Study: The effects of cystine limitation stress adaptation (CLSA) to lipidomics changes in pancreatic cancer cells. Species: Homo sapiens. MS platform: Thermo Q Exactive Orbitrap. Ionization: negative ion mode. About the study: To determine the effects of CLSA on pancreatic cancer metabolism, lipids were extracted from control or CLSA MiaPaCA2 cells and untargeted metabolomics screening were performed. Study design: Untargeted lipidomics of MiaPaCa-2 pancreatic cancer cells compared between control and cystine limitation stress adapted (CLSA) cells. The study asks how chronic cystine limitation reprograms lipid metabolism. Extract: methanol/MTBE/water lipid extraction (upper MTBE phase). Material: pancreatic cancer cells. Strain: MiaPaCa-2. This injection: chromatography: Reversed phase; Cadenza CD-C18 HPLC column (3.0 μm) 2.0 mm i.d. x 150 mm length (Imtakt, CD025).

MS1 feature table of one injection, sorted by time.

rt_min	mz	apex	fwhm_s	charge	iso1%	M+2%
4.22	274.1015	1.1e5	43	-	-	-
4.22	394.9764	9.6e4	18	-	-	-
4.22	199.1347	7.5e4	18	-	-	-
4.22	153.0566	7.3e4	43	-	-	-
4.22	197.9639	6.6e4	26	-	-	-
4.22	162.0206	6.3e4	28	-	-	-
4.22	299.1868	6.2e4	23	-	-	-
4.22	309.1465	6.1e4	16	-	-	-
4.22	186.0861	5.7e4	45	-	-	-
4.22	357.1187	5.7e4	39	-	-	-
4.22	495.2454	5.7e4	50	-	-	-
4.22	269.1395	5.6e4	20	-	-	-
4.27	337.2059	1.3e5	16	-	-	-
4.27	392.1567	1.2e5	32	-	-	-
4.27	510.2198	1.0e5	37	-	-	-
4.27	492.2097	8.4e4	26	-	-	-
4.27	454.1936	8.2e4	23	-	-	-
4.27	567.2674	7.7e4	25	-	-	-
4.27	591.2669	7.4e4	13	-	-	-
4.27	338.1097	7.3e4	61	-	-	-
4.27	249.0982	7.1e4	41	-	-	-
4.27	336.0941	6.7e4	27	-	-	-
4.27	410.1677	6.5e4	28	-	-	-
4.27	211.1346	6.3e4	32	-	-	-
4.27	417.1399	6.2e4	41	-	-	-
4.32	307.1952	2.3e5	18	-	-	-
4.32	452.1779	1.6e5	47	1	37	-
4.32	481.2297	1.3e5	28	-	-	-
4.32	373.0112	1.1e5	16	-	-	-
4.32	466.1933	1.0e5	30	-	-	-
4.32	464.1777	9.1e4	31	-	-	-
4.32	445.2085	8.9e4	43	-	-	-
4.32	508.2040	8.3e4	18	-	-	-
4.32	422.1673	8.2e4	13	-	-	-
4.32	473.2033	7.9e4	37	-	-	-
4.32	480.2087	7.9e4	26	-	-	-
4.32	424.1826	7.8e4	26	-	-	-
4.32	605.2825	6.9e4	23	-	-	-
4.32	239.0601	6.5e4	16	-	-	-
4.32	174.0860	5.7e4	43	-	-	-
4.32	471.1866	5.7e4	39	-	-	-
4.32	269.1760	5.2e4	49	-	-	-
4.32	371.1350	5.2e4	31	-	-	-
4.37	388.2534	3.3e5	16	1	21	-
4.37	204.9737	1.2e5	68	-	-	-
4.37	339.2910	1.0e5	24	-	-	-
4.37	422.2682	8.1e4	11	-	-	-
4.37	342.2653	8.1e4	11	-	-	-
4.37	380.1566	8.0e4	42	-	-	-
4.37	406.1361	6.5e4	35	-	-	-
4.37	336.1304	6.5e4	11	-	-	-
4.37	593.2831	6.4e4	26	-	-	-
4.37	343.1766	6.1e4	18	-	-	-
4.37	232.9322	5.8e4	20	-	-	-
4.37	271.1552	5.8e4	16	-	-	-
4.37	579.2673	5.7e4	84	-	-	-
4.37	194.0829	5.5e4	53	-	-	-
4.37	545.2227	5.1e4	23	-	-	-
4.37	561.2194	5.0e4	73	-	-	-
4.37	221.0671	4.7e4	31	-	-	-
4.41	257.2126	1.1e5	15	-	-	-
4.41	256.9554	6.4e4	89	-	-	-
4.41	389.1073	5.5e4	78	-	-	-
4.41	187.9425	5.0e4	25	-	-	-
4.41	559.2401	4.8e4	26	-	-	-
4.45	146.9396	7.5e4	33	-	-	-
4.45	225.1138	6.3e4	30	-	-	-
4.45	322.1148	6.2e4	32	-	-	-
4.45	201.0412	6.1e4	23	-	-	-
4.45	311.2593	5.4e4	34	-	-	-
4.45	191.9471	5.3e4	53	-	-	-
4.45	589.2883	4.7e4	54	-	-	-
4.49	159.9765	1.4e5	10	-	-	-
4.49	255.2330	7.6e4	12	-	-	-
4.49	255.1605	6.0e4	31	-	-	-
4.49	230.0287	5.5e4	40	-	-	-
4.49	265.9509	5.2e4	25	-	-	-
4.49	437.0239	4.8e4	28	-	-	-
4.53	444.3337	3.8e5	16	1	24	-
4.53	443.3498	7.9e4	9	-	-	-
4.53	189.9323	7.9e4	24	-	-	-
4.53	151.0410	7.5e4	26	-	-	-
4.53	333.0184	6.3e4	73	-	-	-
4.58	355.0204	1.2e5	199	-	-	-
4.58	332.9224	1.1e5	13	-	-	-
4.58	261.1344	1.1e5	27	-	-	-
4.58	245.1397	8.6e4	11	-	-	-
4.58	259.1551	7.6e4	16	-	-	-
4.61	447.2758	5.4e5	29	1	34	-
4.61	154.9752	5.3e5	106	-	-	-
4.61	567.3513	3.9e5	18	-	-	-
4.61	727.3056	3.6e5	20	1	36	-
4.61	278.1764	3.4e5	37	1	13	-
4.61	347.2444	1.7e5	18	-	-	-
4.61	381.2320	1.5e5	13	-	-	-
4.61	596.2987	1.2e5	6	-	-	-
4.61	386.2917	1.0e5	11	-	-	-
4.61	507.2450	8.8e4	8	-	-	-
4.61	257.0057	8.4e4	11	-	-	-
4.61	671.2698	7.5e4	15	-	-	-
4.61	405.1405	7.0e4	13	-	-	-
4.61	682.3350	4.6e4	15	-	-	-
4.64	470.3493	2.7e5	21	1	36	-
4.64	387.1287	1.1e5	21	-	-	-
4.64	174.0496	9.4e4	38	-	-	-
4.64	373.1124	8.4e4	26	-	-	-
4.64	315.2182	8.3e4	27	-	-	-
4.67	455.0144	7.2e4	18	-	-	-
4.71	144.9244	4.6e5	11	-	-	-
4.71	204.9572	2.0e5	257	-	-	-
4.71	383.3285	1.9e5	16	-	-	-
4.71	795.2792	1.1e5	15	-	-	-
4.74	269.2123	4.9e5	20	1	21	-
4.74	452.3152	3.6e5	13	-	-	-
4.74	349.2423	1.9e5	24	-	-	-
4.74	464.2661	1.1e5	24	-	-	-
4.74	351.2032	9.1e4	14	-	-	-
4.74	449.1671	7.5e4	21	-	-	-
4.74	329.2336	7.3e4	24	-	-	-
4.79	204.9737	1.5e5	33	-	-	-
4.79	164.9578	1.3e5	139	-	-	-
4.79	255.1241	1.2e5	17	-	-	-
4.79	523.2399	4.8e4	53	-	-	-
4.83	608.3194	1.9e5	17	1	41	-
4.83	459.1875	9.6e4	45	-	-	-
4.83	553.2500	8.9e4	99	-	-	-
4.83	521.2243	8.9e4	30	-	-	-
4.83	349.1873	8.5e4	20	-	-	-
4.83	216.0137	8.1e4	30	-	-	-
4.83	369.0362	6.4e4	26	-	-	-
4.88	429.1390	1.4e5	22	-	-	-
4.88	533.2241	9.5e4	17	-	-	-
4.88	676.3103	9.2e4	11	-	-	-
4.88	441.2478	8.9e4	13	-	-	-
4.88	287.0776	8.0e4	22	-	-	-
4.88	260.1221	7.7e4	31	-	-	-
4.88	443.1927	7.0e4	44	-	-	-
4.88	404.2012	6.9e4	11	-	-	-
4.93	178.9583	2.8e5	398	-	-	-
4.93	362.2189	1.7e5	20	-	-	-
4.93	363.2315	1.7e5	13	-	-	-
4.93	387.1668	1.4e5	11	-	-	-
4.93	503.1754	9.1e4	76	-	-	-
4.93	422.1674	8.1e4	29	-	-	-
4.93	257.2125	8.1e4	16	-	-	-
4.93	425.2586	7.9e4	11	-	-	-
4.93	399.1664	6.8e4	27	-	-	-
4.97	401.2526	1.5e5	21	-	-	-
4.97	390.2504	1.1e5	16	-	-	-
4.97	377.1823	1.0e5	90	-	-	-
4.97	223.0205	8.6e4	26	-	-	-
4.97	189.0412	8.4e4	54	-	-	-
4.97	277.0931	7.6e4	28	-	-	-
4.97	505.2659	7.3e4	16	-	-	-
4.97	371.1347	7.3e4	13	-	-	-
4.97	274.1379	7.0e4	26	-	-	-
4.97	487.0208	6.6e4	15	-	-	-
4.97	487.2191	6.0e4	46	-	-	-
5.02	634.3372	1.1e5	13	-	-	-
5.02	294.1349	1.0e5	10	-	-	-
5.02	375.2031	7.9e4	35	-	-	-
5.02	156.9819	7.7e4	11	-	-	-
5.02	166.0518	7.5e4	37	-	-	-
5.02	515.2132	6.4e4	39	-	-	-
5.02	319.0390	6.3e4	25	-	-	-
5.05	159.9765	2.3e5	11	-	-	-
5.05	285.2074	1.9e5	22	-	-	-
5.05	199.1347	8.5e4	15	-	-	-
5.05	153.0203	6.9e4	15	-	-	-
5.05	579.3039	6.2e4	38	-	-	-
5.05	437.0236	6.2e4	27	-	-	-
5.05	343.1766	6.0e4	29	-	-	-
5.05	279.1088	5.9e4	36	-	-	-
5.10	413.2471	1.3e5	29	-	-	-
5.10	491.2635	7.9e4	13	-	-	-
5.10	346.1595	6.2e4	41	-	-	-
5.10	322.1148	5.5e4	31	-	-	-
5.10	327.1089	5.1e4	22	-	-	-
5.15	440.2660	2.1e5	27	1	24	-
5.15	275.0774	6.4e4	33	-	-	-
5.15	172.0706	5.7e4	42	-	-	-
5.15	165.0565	5.4e4	47	-	-	-
5.15	323.1351	5.4e4	15	-	-	-
5.19	141.0568	8.8e4	9	-	-	-
5.19	595.2985	6.6e4	37	-	-	-
5.19	371.1718	6.3e4	88	-	-	-
5.19	357.1924	5.9e4	15	-	-	-
5.19	249.0983	5.5e4	19	-	-	-
5.19	221.0672	5.4e4	24	-	-	-
5.19	289.1659	5.3e4	53	-	-	-
5.22	258.0384	1.1e5	46	-	-	-
5.22	450.3595	9.0e4	14	-	-	-
5.22	341.0048	8.9e4	36	-	-	-
5.22	429.2864	7.2e4	18	-	-	-
5.22	417.2137	6.8e4	40	-	-	-
5.22	410.1675	6.4e4	26	-	-	-
5.22	341.1611	6.2e4	44	-	-	-
5.22	168.9902	5.9e4	38	-	-	-
5.22	447.1500	5.8e4	19	-	-	-
5.22	538.2545	5.8e4	32	-	-	-
